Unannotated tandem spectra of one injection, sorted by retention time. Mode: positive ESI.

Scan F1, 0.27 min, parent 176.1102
strong (>30%): 70.071 113.076
medium (5-30%): 116.076 98.064 159.079 130.103 114.060 71.074 87.049
weak (<5%): 86.064 114.078 96.049 119.021

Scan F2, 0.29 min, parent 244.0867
strong (>30%): 162.997 190.993 218.987 220.985 219.990
medium (5-30%): 200.976 144.988 126.976 182.967 192.990 244.085 163.997 164.996 135.002 172.982 173.981 154.970 153.014

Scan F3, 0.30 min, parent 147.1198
strong (>30%): 84.087
medium (5-30%): 84.050 105.008
weak (<5%): 100.117 85.087 130.091 100.028 74.032 68.055

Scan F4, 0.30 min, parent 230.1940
strong (>30%): 100.080
medium (5-30%): 114.095 162.997 184.014 190.994
weak (<5%): 213.161 101.085 142.092 171.154 84.965 112.117 189.011 99.097 196.066 166.008 72.085 144.019 144.987

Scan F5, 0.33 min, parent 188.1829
strong (>30%): 100.081 72.086 84.086
medium (5-30%): 128.024 84.965 184.017 95.066 119.024 158.072 182.001 105.007 101.012 116.023 123.019 86.997 112.117 110.014 125.074

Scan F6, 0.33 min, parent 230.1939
strong (>30%): 100.081
medium (5-30%): 162.998 114.096 190.991 163.999 218.990 84.965 196.064 184.013 144.989 158.016
weak (<5%): 112.117 126.977 101.082 164.995 142.088 186.016 189.011

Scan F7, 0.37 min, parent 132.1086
strong (>30%): 86.102
medium (5-30%): 84.086 69.076 87.105 105.008 107.007 84.964
weak (<5%): 70.068 101.012

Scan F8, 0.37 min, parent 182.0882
strong (>30%): 91.059 136.080 119.053 123.048 95.054
medium (5-30%): 107.054 105.049 147.047 118.068 131.023 109.069
weak (<5%): 137.082 149.033 156.978 92.062 117.062 174.988 162.997

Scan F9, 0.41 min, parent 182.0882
strong (>30%): 91.059 136.080 119.053 123.048 95.054
medium (5-30%): 107.053 105.049 118.069 147.049 92.063 77.044
weak (<5%): 109.070 103.059 124.050 131.023 137.083 120.058 117.060

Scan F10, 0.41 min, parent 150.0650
strong (>30%): 86.998 105.008 135.034 123.019 128.023 110.040 84.049 68.988
medium (5-30%): 110.013 146.033 100.029 61.017 96.993 118.041 106.008 82.019 102.060 133.034

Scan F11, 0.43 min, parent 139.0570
strong (>30%): 93.050 121.044
medium (5-30%): 137.050 119.040 110.040 95.065 139.054 94.047 81.050
weak (<5%): 66.040 97.044 122.047 91.058

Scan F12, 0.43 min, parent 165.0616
strong (>30%): 84.964 95.054 102.975 105.049
medium (5-30%): 119.051 138.994 91.059 157.006 123.048 154.990 101.013 120.984 149.049 137.033 103.055 124.053 119.021 136.980

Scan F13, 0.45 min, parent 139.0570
strong (>30%): 93.049 121.043 137.050
medium (5-30%): 119.040 110.040 95.063 81.049 94.052
weak (<5%): 97.043 122.047 82.044 103.059

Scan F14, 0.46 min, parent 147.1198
strong (>30%): 84.086 84.050
medium (5-30%): 100.116 91.058 128.055 85.093 106.071
weak (<5%): 61.015

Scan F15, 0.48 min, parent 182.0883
strong (>30%): 91.059 136.080 119.053 123.048 95.054
medium (5-30%): 107.053 105.049 118.069 147.048 92.063
weak (<5%): 77.044 137.083 109.069 120.057 103.058 97.973 165.059

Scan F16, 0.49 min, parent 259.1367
strong (>30%): 84.086 195.116 213.127 86.101 132.107
medium (5-30%): 168.105 170.084 142.057 122.102 114.059 128.080 254.056 175.124 84.964 160.068 214.127 130.054 102.977

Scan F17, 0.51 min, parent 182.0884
strong (>30%): 91.059 136.080 119.053 123.048 95.054
medium (5-30%): 107.053 105.049 118.069 147.047 92.062 109.069
weak (<5%): 103.058 137.083 77.043 124.052 120.057 117.061 165.058

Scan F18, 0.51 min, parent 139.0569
strong (>30%): 137.050 93.050 121.044 110.039 119.040
medium (5-30%): 139.053 82.045 94.044 111.042 92.030 120.024 95.058
weak (<5%): 93.012

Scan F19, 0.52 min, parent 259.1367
strong (>30%): 84.086 195.117 213.126 86.101 170.085 132.105
medium (5-30%): 168.106 142.054 84.965 130.054 254.056 114.057 130.089 151.126 85.088 206.074 215.137 173.032

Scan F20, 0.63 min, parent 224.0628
strong (>30%): 162.059
medium (5-30%): 134.064 144.048 116.054 163.063 164.037 106.069 138.060 96.050
weak (<5%): 107.052 126.062 172.054 136.044 91.059 145.055 129.107 123.037 136.938

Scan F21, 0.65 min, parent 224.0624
strong (>30%): 162.059 134.064
medium (5-30%): 144.049 116.054 163.062 164.038 106.070
weak (<5%): 138.058 154.945 130.088 136.045 126.059 160.043 135.068 133.059 172.053 107.054 85.035

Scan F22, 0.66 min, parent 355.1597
strong (>30%): 132.106 86.102 162.059
medium (5-30%): 138.059 126.061 204.090 144.073 110.076 133.108 203.055 186.079 297.107 156.076 238.004 225.126 84.087 168.070

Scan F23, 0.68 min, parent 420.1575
strong (>30%): 258.098 162.057
medium (5-30%): 84.086 130.089 147.118 130.054 159.082 289.140 195.078 138.059 86.104 182.083 239.101 126.059 244.083 152.074 175.118 319.055

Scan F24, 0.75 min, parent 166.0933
strong (>30%): 120.085 103.059
medium (5-30%): 105.049 91.059 93.075 95.054 121.089
weak (<5%): 104.062 77.044 79.059 84.964 107.054 118.070

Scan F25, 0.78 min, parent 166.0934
strong (>30%): 120.085 103.059
medium (5-30%): 105.049 91.059 93.075 121.088
weak (<5%): 95.054 79.059 104.062 77.044 107.054 119.077

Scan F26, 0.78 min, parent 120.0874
strong (>30%): 103.058 105.049 91.059 77.043
medium (5-30%): 95.054 120.085 118.071 104.058
weak (<5%): 92.062 102.051

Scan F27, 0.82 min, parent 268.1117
strong (>30%): 152.061 136.066
medium (5-30%): 137.050 198.017 135.035 123.050 153.047 150.060 244.023 84.085 137.110 120.084
weak (<5%): 130.091 137.070 216.026 116.074 221.169 226.015

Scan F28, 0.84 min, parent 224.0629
strong (>30%): 162.059
medium (5-30%): 134.064 144.049 116.054 164.039 163.061
weak (<5%): 106.069 107.053 84.086

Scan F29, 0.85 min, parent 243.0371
strong (>30%): 162.059 208.033
medium (5-30%): 226.041 134.064 190.020 236.026 84.086 238.006 172.011 163.065 116.050 106.069 120.085 116.075 219.999 144.048 151.061 241.156

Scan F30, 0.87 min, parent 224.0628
strong (>30%): 162.059
medium (5-30%): 134.064 144.049 116.054 164.038 163.063
weak (<5%): 107.054 106.069 117.058 89.042

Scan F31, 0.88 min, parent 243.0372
strong (>30%): 162.059 134.064 208.033
medium (5-30%): 190.022 226.043 218.014 120.085 116.053 144.047 236.028 172.011 163.064 185.047 238.009 84.088 219.998 133.058 200.007

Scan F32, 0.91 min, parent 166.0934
strong (>30%): 120.085 103.059
medium (5-30%): 105.049 91.059 93.075 121.088
weak (<5%): 77.044 95.054 79.059 104.062 107.053 119.077

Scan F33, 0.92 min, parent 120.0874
strong (>30%): 103.059 105.049 91.059
medium (5-30%): 77.044 95.054 120.086 102.051 104.061 118.070
weak (<5%): 93.076 92.059 106.052 78.046 96.060 80.053

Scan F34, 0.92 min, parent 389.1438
strong (>30%): 120.085 166.090
medium (5-30%): 121.088 162.058 167.093 149.064
weak (<5%): 131.053 103.059

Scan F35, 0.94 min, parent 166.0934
strong (>30%): 120.085 103.059
medium (5-30%): 105.049 91.059 93.075 121.088
weak (<5%): 95.054 79.060 104.062 77.044 107.054 119.077

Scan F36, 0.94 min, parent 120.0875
strong (>30%): 103.059 105.049 91.059 77.044 95.054
medium (5-30%): 120.085 102.050 118.069 104.063 78.049
weak (<5%): 92.062 93.075 117.060 106.053

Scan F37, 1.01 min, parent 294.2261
strong (>30%): 206.122
medium (5-30%): 107.054 120.086 270.022 136.081 277.192 130.089 84.085 166.090 130.053 252.012 72.086 222.045 207.126
weak (<5%): 112.118 189.136 224.017 144.084

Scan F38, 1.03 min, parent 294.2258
strong (>30%): 206.120
medium (5-30%): 107.054 72.086 207.123 270.021 277.193 120.087 149.065 252.009 84.085 189.144 136.085 112.118 110.076 222.029 162.056 108.058 240.054

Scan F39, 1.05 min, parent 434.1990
strong (>30%): 169.100 201.073 392.180 416.179 127.091 272.144
medium (5-30%): 323.162 257.199 289.173 374.171 306.136 159.062 417.165 235.062 240.175 202.077 120.085 146.032

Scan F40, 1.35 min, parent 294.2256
strong (>30%): 206.120 107.054 120.085
medium (5-30%): 222.012 149.063 207.121 277.195 203.999 84.086 84.964 112.119 240.022
weak (<5%): 130.090 72.086 220.136 103.060 214.932 108.052

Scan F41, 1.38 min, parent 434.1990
strong (>30%): 169.101 201.072 392.181 127.090 323.159
medium (5-30%): 306.133 374.169 257.199 416.181 272.145 159.062 240.175 289.172 235.058 112.043 183.117 417.169 347.157

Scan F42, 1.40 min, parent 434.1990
strong (>30%): 169.101 201.073 127.091 323.158 392.180
medium (5-30%): 416.178 306.135 257.200 235.059 289.174 159.062 272.146 374.170 240.172 183.117 266.102 112.116 202.076

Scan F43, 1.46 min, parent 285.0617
strong (>30%): 146.064 188.074 144.085
medium (5-30%): 118.068 132.085 159.098 147.067 170.065 263.908 130.068 142.070 189.076 262.953
weak (<5%): 110.076 137.056 131.007 222.011 244.943

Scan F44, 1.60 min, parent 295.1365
strong (>30%): 120.085 206.120
medium (5-30%): 107.055 129.105 103.059 222.013 149.064 84.086

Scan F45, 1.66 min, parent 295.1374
strong (>30%): 120.085
medium (5-30%): 206.120 103.058 277.189 84.087 149.063 130.053 107.053 129.107 93.073 110.073 152.060 102.061
weak (<5%): 112.116 152.084 223.010 86.101

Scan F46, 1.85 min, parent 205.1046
strong (>30%): 146.064 118.070 143.076 144.084
medium (5-30%): 132.086 170.064 142.068 174.989 159.098 130.069 115.059 162.059 188.073 156.976 147.066 91.058 184.971 117.063

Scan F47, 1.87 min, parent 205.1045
strong (>30%): 146.064 118.069 143.076 144.085 132.085
medium (5-30%): 142.070 188.074 159.095 130.070 170.063 115.059 117.063 174.988 91.057 119.073 147.067 155.063 156.978

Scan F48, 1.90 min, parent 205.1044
strong (>30%): 146.064 118.069 144.084 143.077
medium (5-30%): 132.085 142.069 159.096 188.074 130.069 170.064 115.058 117.064 119.073 91.060 147.067 155.064
weak (<5%): 145.086 174.989

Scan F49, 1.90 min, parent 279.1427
strong (>30%): 136.080
medium (5-30%): 116.075 119.055 137.081 91.058 186.935 84.085
weak (<5%): 70.070 72.086 263.906 134.066 236.953 253.964 213.932 182.086

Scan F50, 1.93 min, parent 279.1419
strong (>30%): 136.080
medium (5-30%): 116.076 119.055 91.059 84.964 137.083 70.069 110.078 167.921 235.955 263.909 186.939 248.941 266.954 134.061
weak (<5%): 203.942 84.086

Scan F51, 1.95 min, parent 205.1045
strong (>30%): 146.064 118.069 144.084 143.077 132.085
medium (5-30%): 142.069 115.058 130.069 170.063 159.095 117.063 188.074 91.059 147.068 155.064 119.073
weak (<5%): 160.080 116.063

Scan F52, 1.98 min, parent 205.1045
strong (>30%): 118.069 146.064 144.084 143.077
medium (5-30%): 132.085 142.069 130.069 170.064 115.058 159.096 117.063 188.074 91.059 147.067 155.065
weak (<5%): 119.073 131.076 145.087

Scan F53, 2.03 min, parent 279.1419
strong (>30%): 136.080
medium (5-30%): 119.054 116.074 118.090 100.081 91.060 235.956 137.084 169.935 110.074 70.071 118.069 188.976 236.952 121.068 186.939 213.923 253.967

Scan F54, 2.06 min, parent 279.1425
strong (>30%): 136.080
medium (5-30%): 116.075 119.054 100.081 91.060 118.090 235.956 137.082 70.072 203.945 236.953 213.930 84.085
weak (<5%): 170.961 188.980 183.917 110.075 253.155

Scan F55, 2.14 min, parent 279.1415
strong (>30%): 136.080 100.081
medium (5-30%): 116.075 118.090 91.060 137.082 119.053 169.937 84.963 236.954 235.957 146.064 84.088 120.084
weak (<5%): 86.101 114.058 70.071 117.076

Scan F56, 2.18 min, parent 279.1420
strong (>30%): 136.080 100.080
medium (5-30%): 116.076 118.090 91.060 119.055 137.083 84.087 82.069 234.951
weak (<5%): 70.069 107.052 236.947 235.952 203.944 120.056 123.084 129.107

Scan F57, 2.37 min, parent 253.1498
strong (>30%): 234.955 120.085
medium (5-30%): 216.942 84.086 198.935 148.113 103.060 70.073 130.090 236.952 136.080 235.954 244.168
weak (<5%): 169.938 203.943 176.940

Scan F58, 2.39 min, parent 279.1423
strong (>30%): 136.079
medium (5-30%): 116.074 119.054 91.060 100.081 118.091 70.071 137.084 123.085
weak (<5%): 120.058 120.085 82.072 92.064 147.047 236.947 72.087 107.055 110.075

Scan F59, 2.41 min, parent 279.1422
strong (>30%): 136.080
medium (5-30%): 116.075 119.054 91.059 100.080 137.084 123.082 70.072
weak (<5%): 118.091 235.955 120.085 84.086 130.090 107.054 120.055 146.064 147.050 175.123

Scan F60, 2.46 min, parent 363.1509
strong (>30%): 304.095 278.117 260.106
medium (5-30%): 305.102 205.099 206.106 279.118 232.113 233.094 84.086 176.073 110.076 128.074 261.111 150.061 276.109 86.041 130.090

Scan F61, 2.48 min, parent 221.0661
strong (>30%): 186.093 185.085 108.073
medium (5-30%): 107.065 170.077 159.083
weak (<5%): 160.097 187.090 169.070 110.075 168.059 129.106 80.057 185.042 154.947

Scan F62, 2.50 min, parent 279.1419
strong (>30%): 136.080
medium (5-30%): 116.075 119.053 91.059 70.072 137.082
weak (<5%): 120.085 118.069 120.056 114.060

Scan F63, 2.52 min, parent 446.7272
strong (>30%): 289.142 86.101 221.096 195.080 374.193 177.106 257.117 342.167 147.082 159.081 134.065 151.091
medium (5-30%): 317.137 201.126 245.154 128.075 267.101 260.089

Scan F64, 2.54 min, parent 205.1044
strong (>30%): 118.069 146.064 143.077 144.085 132.085
medium (5-30%): 115.059 130.070 188.075 159.097 170.064 142.069 117.074 91.060 117.063 147.067 174.990
weak (<5%): 145.084 119.071

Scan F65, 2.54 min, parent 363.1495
strong (>30%): 304.096 260.106 278.116
medium (5-30%): 305.099 86.039 279.118 232.110 233.092 150.058 113.076
weak (<5%): 141.070 261.113 110.076 276.102 176.075 231.080 84.086 306.099

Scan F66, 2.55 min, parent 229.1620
strong (>30%): 116.074 86.101
medium (5-30%): 70.070 110.075 84.087 72.086 97.974 152.080 156.082 225.100 175.989 107.051 130.068
weak (<5%): 175.127 117.077 185.076

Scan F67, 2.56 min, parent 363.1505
strong (>30%): 304.096 278.115 260.106
medium (5-30%): 305.097 86.040 232.113
weak (<5%): 276.099 113.074 110.075 84.086 279.123 306.103 176.075 111.060 205.101 261.109 150.059 144.085

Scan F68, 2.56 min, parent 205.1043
strong (>30%): 146.064 118.070 144.085 143.077 132.086 178.054 132.048
medium (5-30%): 142.069 159.097 130.069 188.074 117.062 170.063 115.058 174.989 91.059 119.073 156.977

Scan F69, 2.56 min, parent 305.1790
strong (>30%): 100.081 137.111
medium (5-30%): 125.064 85.033 146.084 264.211 143.075 110.077 266.188 221.166 126.096 259.169 84.086 136.080 115.081 144.104 82.071 263.909

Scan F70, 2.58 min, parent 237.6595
strong (>30%): 84.086 86.101 130.091 142.091 187.112 72.087 127.091
medium (5-30%): 175.124 147.117 141.107 129.106 99.097 110.076 169.101 96.085 132.086 124.080 143.090

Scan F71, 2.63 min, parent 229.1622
strong (>30%): 116.075 86.102 70.071
medium (5-30%): 72.087 84.086 110.076 130.089
weak (<5%): 69.077 91.059 175.121 117.078 149.063 185.077 182.120 71.076 87.104 123.045 113.112

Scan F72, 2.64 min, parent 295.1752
strong (>30%): 86.102 136.079 84.087 137.063
medium (5-30%): 107.054 206.120 147.117 110.075 187.114 120.083 70.072 236.128 293.154 129.106 130.090 119.055 162.070 175.119

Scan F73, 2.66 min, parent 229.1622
strong (>30%): 116.075 86.101 72.086 70.071
medium (5-30%): 84.086 110.075 149.065
weak (<5%): 117.078 69.076 147.118 185.074 130.089 129.107 123.049 174.990 71.074 87.105 163.082

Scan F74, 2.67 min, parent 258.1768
strong (>30%): 183.116 175.123 86.101 138.096 182.132 84.049 158.096
medium (5-30%): 116.075 155.121 200.143 72.086 70.070 110.075 101.076 112.093 170.063 130.099 159.098

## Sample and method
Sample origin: Mus musculus
Mass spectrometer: impact
Study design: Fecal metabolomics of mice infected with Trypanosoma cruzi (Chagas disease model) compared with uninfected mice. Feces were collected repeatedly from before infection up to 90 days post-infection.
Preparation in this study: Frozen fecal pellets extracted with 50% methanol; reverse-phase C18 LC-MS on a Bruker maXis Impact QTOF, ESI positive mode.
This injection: material: feces; treatment: uninfected control; extract: 50% methanol; method: LC-MS C18 positive ESI, maXis Impact; time: day 0 post-infection; infection phase: pre; health: healthy; latitude and longitude as deposited: 32.84 N, 117.26 W
Keywords: Chagas, fecal, Trypanosoma cruzi
Repository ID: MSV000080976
